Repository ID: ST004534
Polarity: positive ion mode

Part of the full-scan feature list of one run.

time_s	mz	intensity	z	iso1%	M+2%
115	876.316	1.4e6	-	-	-
115	892.831	1.4e6	-	-	-
115	895.710	2.4e7	-	-	-
115	894.753	1.5e7	-	-	-
115	898.784	1.4e7	1	26	-
115	860.774	9.1e6	1	58	-
115	862.744	2.4e6	-	-	-
115	866.808	1.6e6	-	-	-
115	866.586	1.5e6	-	-	-
116	890.818	2.8e6	1	73	-
116	899.707	2.0e6	-	-	-
116	859.715	2.0e6	-	-	-
117	855.739	6.5e7	-	-	-
117	889.673	2.8e7	1	54	-
117	880.744	2.6e7	-	-	-
117	870.700	1.6e7	-	-	-
117	898.732	6.7e6	-	-	-
117	884.780	6.6e6	-	-	-
117	885.734	6.4e6	-	-	-
117	878.640	1.5e6	-	-	-
118	872.768	1.5e8	1	58	-
118	850.784	8.8e7	1	58	22
118	874.782	8.7e7	1	52	-
118	876.799	7.7e7	1	54	-
118	893.696	4.6e7	1	52	-
118	852.712	4.5e7	-	-	-
118	881.755	4.1e7	-	-	-
118	875.708	4.1e7	1	59	-
118	866.675	1.2e7	-	-	-
118	888.756	8.7e6	-	-	-
118	886.740	8.1e6	-	-	-
118	882.713	3.2e6	-	-	-
118	857.697	3.1e6	-	-	-
118	887.791	3.1e6	-	-	-
118	891.335	2.0e6	-	-	-
118	863.711	2.0e6	-	-	-
118	885.654	1.7e6	-	-	-
118	868.738	7.7e7	1	51	-
118	870.752	7.0e7	1	50	-
118	867.680	4.6e7	1	57	-
118	896.769	1.5e7	1	43	-
118	883.765	1.3e7	-	-	-
118	892.684	1.2e7	-	-	-
118	862.788	9.2e6	-	-	-
118	881.656	7.1e6	1	48	-
118	861.650	4.2e6	-	-	-
118	896.293	3.5e6	-	-	-
118	856.698	1.9e6	-	-	-
119	896.716	1.0e7	-	-	-
119	885.778	2.8e6	-	-	-
119	859.639	2.4e6	-	-	-
120	864.801	6.8e6	-	-	-
120	878.728	4.4e7	-	-	-
120	891.683	2.3e7	-	-	-
120	882.760	2.3e7	-	-	-
120	887.745	4.0e6	-	-	-
120	877.634	2.8e6	-	-	-
120	879.685	1.9e6	-	-	-
120	890.777	1.9e6	-	-	-
121	874.310	1.8e7	-	-	-
121	872.717	1.7e7	-	-	-
121	895.756	6.4e6	-	-	-
121	858.709	2.8e6	-	-	-
123	914.775	4.1e6	1	55	-
123	939.659	2.3e6	-	-	-
123	924.675	2.1e6	-	-	-
123	930.765	2.0e6	-	-	-
123	922.781	1.8e6	-	-	-
123	938.774	5.5e5	-	-	-
123	935.796	4.5e5	-	-	-
124	910.694	7.2e6	-	-	-
124	905.831	3.3e6	1	68	-
124	924.745	2.2e6	-	-	-
124	929.752	2.1e6	-	-	-
124	935.634	1.7e6	-	-	-
124	940.827	1.3e6	1	76	-
124	938.816	7.6e5	1	70	-
124	919.848	7.3e5	-	-	-
124	947.750	6.2e5	-	-	-
125	905.661	1.5e7	-	-	-
125	920.719	6.3e6	-	-	-
125	932.680	4.6e6	-	-	-
125	930.843	1.1e6	1	66	-
125	936.800	8.5e5	-	-	-
125	908.678	8.4e6	-	-	-
125	912.759	4.2e6	-	-	-
125	930.663	3.1e6	-	-	-
125	945.661	1.8e6	-	-	-
125	920.651	1.6e6	-	-	-
125	910.790	1.1e6	-	-	-
125	938.721	1.1e6	-	-	-
125	932.777	1.1e6	-	-	-
125	941.716	9.8e5	-	-	-
125	916.831	9.7e5	1	65	-
126	934.876	9.7e5	-	-	-
126	929.829	7.7e5	-	-	-
126	912.800	6.5e5	1	77	-
127	900.716	5.6e6	-	-	-
127	910.744	4.6e6	1	52	-
127	925.804	1.3e6	-	-	-
127	944.746	8.8e5	-	-	-
127	940.719	7.8e5	-	-	-
127	944.645	7.8e5	-	-	-
127	923.786	6.1e5	-	-	-
127	937.805	5.1e5	-	-	-
128	907.675	1.5e7	-	-	-
128	901.800	1.1e7	-	-	-
128	915.692	1.1e7	1	55	-
128	902.728	7.1e6	-	-	-
128	921.659	5.2e6	-	-	-
128	904.649	4.6e6	-	-	-
128	911.706	2.9e6	1	35	-
128	942.732	9.4e5	-	-	-
128	909.379	8.3e5	-	-	-
128	943.851	5.5e5	-	-	-
128	925.689	3.5e6	1	52	14
128	927.644	2.9e6	-	-	-
128	932.865	1.2e6	1	67	-
128	946.757	7.5e5	-	-	-
128	913.266	4.7e5	-	-	-
128	936.885	4.5e5	-	-	-
129	937.717	2.3e6	-	-	-
129	918.845	1.1e6	-	-	-
129	920.859	5.3e5	-	-	-
130	903.737	1.5e7	-	-	-
130	906.663	8.7e6	-	-	-
130	933.692	7.2e6	-	-	-
130	922.661	2.9e6	-	-	-
130	943.732	1.4e6	-	-	-
130	940.664	1.4e6	-	-	-
130	948.750	6.4e5	-	-	-
130	904.825	6.5e6	-	-	-
130	909.782	3.1e6	-	-	-
130	947.673	2.4e6	-	-	-
130	943.641	1.4e6	-	-	-
130	912.266	1.2e6	-	-	-
130	927.816	9.9e5	-	-	-
130	936.637	9.8e5	-	-	-
131	927.746	1.8e6	-	-	-
131	902.634	7.4e5	-	-	-
131	944.859	6.9e5	1	56	-
131	934.793	5.1e5	-	-	-
135	970.804	1.6e5	-	-	-
135	985.909	1.5e5	-	-	-
135	975.796	1.2e5	-	-	-
135	997.677	1.4e5	-	-	-
135	989.811	1.2e5	-	-	-
136	991.841	9.5e4	-	-	-
138	971.669	4.1e5	-	-	-
138	971.550	9.2e4	-	-	-
138	982.882	7.6e4	-	-	-
139	986.792	1.3e5	-	-	-
139	971.846	1.1e5	-	-	-
140	969.797	8.9e4	-	-	-
140	957.568	6.6e4	-	-	-
141	959.883	2.5e5	-	-	-
141	988.764	1.4e5	-	-	-
141	992.696	8.6e4	-	-	-
141	994.652	7.0e4	-	-	-
144	1042.763	6.9e4	-	-	-
146	1010.810	8.6e4	-	-	-
147	1022.805	9.3e4	-	-	-
149	1000.767	6.7e4	-	-	-
160	1057.727	7.0e4	-	-	-
160	1084.770	7.2e4	-	-	-
163	1135.859	1.3e5	-	-	-
163	1123.357	1.3e5	-	-	-
163	1145.386	1.1e5	-	-	-
163	1146.320	9.9e4	-	-	-
163	1107.809	1.1e5	1	92	-
164	1129.813	1.6e5	1	70	-
164	1138.861	1.3e5	-	-	-
164	1141.870	9.7e4	1	66	-
164	1110.788	9.3e4	-	-	-
164	1104.359	8.4e4	-	-	-
164	1127.367	7.8e4	-	-	-
165	1133.634	3.2e5	-	-	-
165	1144.366	1.2e5	2	74	-
165	1130.846	1.1e5	-	-	-
165	1144.812	1.0e5	-	-	-
165	1111.794	1.3e5	-	-	-
165	1104.608	1.3e5	1	54	-
165	1115.849	1.2e5	-	-	-
165	1132.312	8.2e4	-	-	-
166	1137.376	1.9e5	-	-	-
166	1148.365	1.3e5	-	-	-
166	1109.790	1.2e5	-	-	-
166	1141.805	7.9e4	-	-	-
166	1118.046	6.1e4	1	43	-
167	1111.360	1.1e5	-	-	-
167	1145.322	6.9e4	-	-	-
168	1125.376	1.8e5	-	-	-
168	1112.807	1.1e5	-	-	-
168	1139.367	9.9e4	-	-	-
168	1109.832	9.7e4	-	-	-
168	1146.384	8.1e4	-	-	-
168	1107.523	7.3e4	-	-	-
168	1133.372	1.3e5	1	76	-
168	1136.368	1.3e5	2	124	-
168	1104.783	1.1e5	-	-	-
